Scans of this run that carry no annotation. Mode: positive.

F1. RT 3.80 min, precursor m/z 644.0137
m/z = 177.9530, 230.9638, 286.1073, 321.2129, 401.1955, 519.2625, 527.6892, 533.0777, 533.5362, 544.4226, 545.4704, 553.2850, 569.9155, 575.5424, 583.6185, 602.0144, 611.4109, 644.0134
Abundance = 8, 9, 9, 8, 9, 9, 10, 9, 11, 10, 8, 9, 8, 9, 9, 11, 11, 100

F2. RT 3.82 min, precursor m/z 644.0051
m/z = 228.1798, 234.1163, 290.9302, 348.2095, 365.1446, 380.2149, 439.1607, 527.8313, 559.4346, 585.0504, 591.3056, 600.2914, 604.3336, 609.2786, 627.2997, 641.0019, 642.1006, 644.0126
Abundance = 9, 9, 10, 12, 9, 12, 9, 11, 10, 10, 9, 10, 10, 10, 11, 9, 10, 100

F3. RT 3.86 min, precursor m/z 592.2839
m/z = 209.1086, 211.1236, 255.2130, 343.1665, 344.1695, 345.1801, 467.2391, 532.2690, 589.2996, 590.3094
Abundance = 3, 5, 4, 100, 16, 3, 4, 3, 7, 6

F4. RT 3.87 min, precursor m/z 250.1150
m/z = 95.0652, 111.1201, 134.0475, 138.9852, 150.0043, 170.0490, 173.0114, 182.0546, 183.0578, 184.0296, 190.0007, 194.0607, 203.1080, 227.0019, 227.9646, 238.9661, 246.9902, 250.1139
Abundance = 8, 7, 8, 8, 7, 7, 9, 100, 15, 6, 9, 8, 7, 12, 7, 8, 7, 98

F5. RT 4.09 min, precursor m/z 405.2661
m/z = 83.0644, 106.0681, 145.1057, 161.0196, 207.1200, 209.1325, 253.1571, 268.1945, 349.0915, 351.2338, 369.2408, 370.2557, 386.9126, 387.2447, 398.8044, 403.2442, 403.3194, 405.2629
Abundance = 6, 6, 9, 7, 6, 6, 8, 8, 7, 19, 35, 14, 6, 7, 6, 9, 6, 100

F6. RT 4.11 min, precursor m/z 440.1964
m/z = 145.0291, 161.0006, 161.0986, 177.0258, 177.0571, 266.0497, 286.7673, 289.1440, 308.0749, 313.2086, 325.1042, 326.1077, 351.0943, 376.6872, 397.6596, 413.2104, 433.2139, 440.1900
Abundance = 15, 8, 10, 15, 100, 11, 14, 8, 16, 10, 17, 8, 9, 8, 13, 13, 8, 10

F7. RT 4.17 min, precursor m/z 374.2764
m/z = 82.9007, 131.0882, 133.1054, 145.1059, 147.1217, 169.1065, 175.1503, 193.1305, 199.1489, 211.1532, 212.1550, 247.1720, 337.2548, 355.2324, 355.2648, 356.2664, 357.2723, 374.2775
Abundance = 10, 10, 13, 15, 11, 10, 12, 10, 24, 16, 10, 44, 21, 20, 100, 31, 10, 20

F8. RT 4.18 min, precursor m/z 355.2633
m/z = 79.0586, 93.0789, 95.0884, 131.0672, 145.1054, 147.1184, 181.0186, 187.1529, 199.1546, 221.1558, 248.9969, 273.1968, 277.0253, 279.2157, 295.1198, 332.6517, 337.2356, 355.2672
Abundance = 9, 22, 20, 9, 10, 13, 10, 9, 12, 12, 10, 18, 10, 9, 10, 10, 13, 100

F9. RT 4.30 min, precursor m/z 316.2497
m/z = 85.0350, 123.0798, 149.0605, 155.1541, 169.0943, 173.1291, 193.1621, 213.1685, 241.9734, 248.1697, 249.1060, 251.0583, 264.1678, 283.1104, 294.1529, 296.1365, 314.2328, 316.2516
Abundance = 36, 8, 23, 8, 7, 8, 7, 8, 11, 8, 10, 8, 7, 8, 10, 7, 9, 100

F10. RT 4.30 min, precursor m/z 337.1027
m/z = 82.9499, 130.9338, 137.0132, 148.9048, 157.0753, 201.0316, 247.1581, 257.0853, 262.0751, 276.6935, 290.1514, 295.0116, 300.9984, 322.0916, 323.1710, 327.0623, 331.1191, 337.1073
Abundance = 7, 7, 12, 7, 8, 9, 6, 7, 9, 8, 10, 6, 8, 10, 9, 7, 6, 100

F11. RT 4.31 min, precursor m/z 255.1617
m/z = 84.9672, 85.0340, 109.1049, 111.1205, 139.0779, 140.0708, 149.1328, 151.1514, 164.1499, 175.0289, 193.1592, 195.1420, 196.1461, 199.0999, 215.0033, 244.9690, 253.0763, 255.1624
Abundance = 7, 5, 5, 8, 9, 7, 6, 7, 5, 5, 12, 100, 15, 7, 5, 5, 6, 34

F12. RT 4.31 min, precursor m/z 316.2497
m/z = 84.9639, 85.0330, 149.0615, 178.0553, 196.9859, 200.0948, 223.0686, 249.0540, 258.1882, 259.1851, 261.1184, 268.9141, 271.1121, 272.9583, 276.0453, 295.0231, 305.2172, 316.2536
Abundance = 7, 48, 30, 9, 11, 8, 9, 9, 8, 8, 9, 12, 14, 14, 11, 8, 8, 100

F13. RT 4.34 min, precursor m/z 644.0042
m/z = 166.0871, 178.0637, 258.9456, 301.1660, 429.1343, 441.1962, 466.9292, 470.2438, 481.8337, 527.7098, 561.2243, 562.9974, 584.7977, 602.0188, 604.3187, 608.5740, 624.5298, 644.0087
Abundance = 8, 10, 9, 8, 8, 10, 10, 9, 11, 9, 9, 9, 11, 9, 8, 10, 11, 100

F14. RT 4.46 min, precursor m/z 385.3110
m/z = 77.9093, 95.0908, 119.0888, 121.1023, 130.0953, 157.1049, 173.1355, 213.1679, 233.1152, 241.1922, 253.1960, 267.0596, 275.0103, 322.1527, 325.9628, 357.0900, 357.4423, 385.3139
Abundance = 9, 18, 13, 10, 10, 10, 15, 16, 11, 12, 15, 12, 11, 11, 9, 12, 10, 100

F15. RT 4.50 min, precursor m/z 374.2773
m/z = 133.1054, 145.1062, 147.1197, 157.1038, 159.1145, 161.1349, 185.1323, 213.1660, 229.1626, 239.1783, 245.1539, 247.1694, 254.2065, 337.2513, 355.2644, 356.2687, 357.2711, 374.2791
Abundance = 5, 4, 5, 7, 5, 4, 5, 7, 5, 4, 7, 14, 6, 5, 100, 35, 6, 41

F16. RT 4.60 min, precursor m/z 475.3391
m/z = 147.1203, 156.0601, 159.1048, 180.9831, 336.8958, 355.2549, 355.2818, 411.2376, 412.2321, 419.0794, 428.2647, 431.2814, 433.2959, 435.2520, 449.1747, 465.2599, 473.2541, 475.3375
Abundance = 10, 10, 12, 9, 10, 13, 13, 10, 9, 10, 21, 12, 10, 10, 11, 12, 10, 100

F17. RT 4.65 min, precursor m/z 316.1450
m/z = 124.0812, 149.0615, 162.0931, 166.0868, 180.1042, 196.0690, 204.0356, 214.0729, 222.0460, 223.0483, 240.0556, 242.0669, 258.0607, 301.1552, 303.1707, 304.1792, 305.1789, 316.1434
Abundance = 12, 7, 5, 6, 100, 7, 9, 7, 24, 6, 33, 10, 5, 8, 43, 9, 5, 9

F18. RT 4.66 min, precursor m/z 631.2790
m/z = 180.1047, 222.0452, 253.1342, 329.1168, 345.1135, 347.1284, 348.1274, 357.2856, 363.1220, 365.1416, 366.1368, 383.1411, 401.1423, 506.2141, 507.2063, 508.2128, 629.2666, 631.2814
Abundance = 9, 9, 11, 13, 14, 57, 16, 10, 9, 63, 13, 11, 13, 13, 9, 17, 32, 100

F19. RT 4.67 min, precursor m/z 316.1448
m/z = 107.0834, 120.0882, 124.0810, 149.0642, 180.1050, 181.1091, 196.0676, 204.0311, 205.0354, 207.0567, 215.0794, 240.0584, 240.1762, 242.0790, 292.9255, 303.1729, 304.1779, 311.1543
Abundance = 5, 7, 16, 7, 100, 8, 7, 8, 5, 10, 5, 21, 5, 10, 6, 22, 6, 5

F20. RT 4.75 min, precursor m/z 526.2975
m/z = 85.1071, 88.0402, 106.0553, 109.1063, 194.9800, 202.1338, 221.0916, 307.2115, 322.8790, 339.2903, 341.3026, 342.3094, 354.3083, 396.9831, 421.2584, 427.4977, 455.2934, 503.4475
Abundance = 6, 6, 6, 8, 7, 7, 8, 6, 6, 10, 100, 26, 6, 9, 14, 7, 7, 7

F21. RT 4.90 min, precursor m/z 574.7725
m/z = 85.0308, 101.0294, 145.0559, 171.0003, 173.0099, 189.0063, 205.0575, 261.0254, 279.0388, 344.1689, 432.7141, 481.0842, 491.2460, 541.1147, 563.2618, 563.7654, 564.2680, 564.7838
Abundance = 14, 12, 14, 12, 13, 14, 13, 18, 21, 13, 13, 40, 17, 20, 100, 87, 45, 13

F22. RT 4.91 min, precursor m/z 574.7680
m/z = 127.0427, 172.9799, 189.0128, 195.1153, 219.0197, 279.0425, 425.0885, 436.1727, 464.7447, 481.0865, 482.1004, 554.7562, 555.2485, 563.2603, 563.7637, 564.2530, 564.7738, 574.7597
Abundance = 14, 10, 10, 8, 10, 8, 13, 7, 7, 23, 9, 9, 10, 100, 58, 22, 8, 12

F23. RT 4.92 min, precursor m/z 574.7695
m/z = 126.9740, 127.0414, 157.1037, 171.0028, 205.1971, 274.9768, 279.0346, 425.0971, 481.0793, 482.0867, 554.2404, 558.1252, 563.2032, 563.2637, 563.7652, 564.2523, 564.7646, 566.2619
Abundance = 10, 12, 12, 15, 17, 13, 14, 18, 36, 34, 11, 11, 11, 100, 95, 27, 17, 10

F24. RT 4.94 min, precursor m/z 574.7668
m/z = 81.0740, 95.0864, 127.0370, 163.1477, 163.9690, 203.1811, 279.0382, 407.0813, 417.4060, 431.2102, 481.0217, 481.0868, 510.2802, 561.9167, 563.2580, 563.7061, 563.7614, 574.7732
Abundance = 19, 13, 19, 11, 11, 15, 11, 12, 11, 11, 14, 14, 12, 11, 100, 13, 64, 27

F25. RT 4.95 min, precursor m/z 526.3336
m/z = 88.0418, 106.0552, 141.0681, 241.1801, 331.2185, 339.2989, 341.3058, 342.3015, 354.2951, 399.2807, 415.1103, 421.2810, 441.9994, 461.9923, 465.2440, 483.6815, 484.2156, 508.2916
Abundance = 18, 13, 9, 10, 15, 15, 100, 31, 12, 10, 9, 11, 10, 10, 10, 10, 9, 23

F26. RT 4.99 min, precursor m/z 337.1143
m/z = 132.9928, 180.1013, 189.0712, 189.1222, 212.1241, 212.9184, 213.0804, 217.0683, 241.0462, 247.9209, 289.8564, 313.1527, 314.0596, 317.0359, 318.2856, 322.3106, 330.9099, 331.2132
Abundance = 57, 53, 51, 59, 53, 41, 51, 47, 45, 55, 49, 43, 49, 41, 49, 45, 47, 100

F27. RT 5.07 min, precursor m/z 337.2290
m/z = 117.9999, 120.0822, 139.0938, 161.1353, 170.0796, 180.1038, 223.0033, 233.8589, 240.0635, 244.0390, 247.8879, 277.9437, 290.2314, 307.1152, 313.1929, 316.1451, 317.1274, 326.9686
Abundance = 51, 100, 69, 56, 49, 82, 49, 58, 69, 42, 44, 67, 44, 84, 51, 53, 67, 49

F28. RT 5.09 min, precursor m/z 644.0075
m/z = 118.9952, 141.0174, 142.0577, 201.0580, 202.1747, 224.0554, 482.2515, 482.9712, 542.3982, 556.2604, 567.0370, 573.1644, 575.7095, 622.0349, 623.0199, 624.1055, 640.9871, 644.0103
Abundance = 7, 8, 7, 6, 10, 7, 11, 7, 7, 8, 10, 8, 8, 10, 10, 7, 8, 100

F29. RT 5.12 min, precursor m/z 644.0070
m/z = 99.9898, 123.1249, 127.0440, 162.0308, 171.0101, 190.1063, 196.0190, 249.1423, 310.1854, 339.2954, 494.0833, 534.2106, 553.9424, 578.2276, 587.2202, 598.8123, 603.0648, 644.0141
Abundance = 9, 10, 12, 10, 9, 9, 9, 12, 9, 9, 10, 9, 9, 13, 10, 12, 9, 100

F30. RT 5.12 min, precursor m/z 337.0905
m/z = 84.9700, 99.9940, 136.9587, 168.9852, 171.0896, 177.0180, 204.0326, 212.0576, 214.0726, 228.9797, 251.1672, 277.0305, 291.9096, 297.9002, 308.1421, 314.0558, 324.1361, 327.0568
Abundance = 100, 61, 64, 52, 61, 55, 84, 59, 50, 68, 82, 66, 55, 52, 64, 55, 89, 64

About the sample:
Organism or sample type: Homo sapiens
MS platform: impact
Preparation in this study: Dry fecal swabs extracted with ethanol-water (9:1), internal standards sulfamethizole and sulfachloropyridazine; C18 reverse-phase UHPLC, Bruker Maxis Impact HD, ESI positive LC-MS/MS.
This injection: extract: ethanol-water (9:1); time: day 24; material: feces; method: C18 reverse phase, ESI positive, Maxis Impact HD; clinical group: healthy
Study: Malawi Legume Study
Tags: Stool, metabolomics
Repository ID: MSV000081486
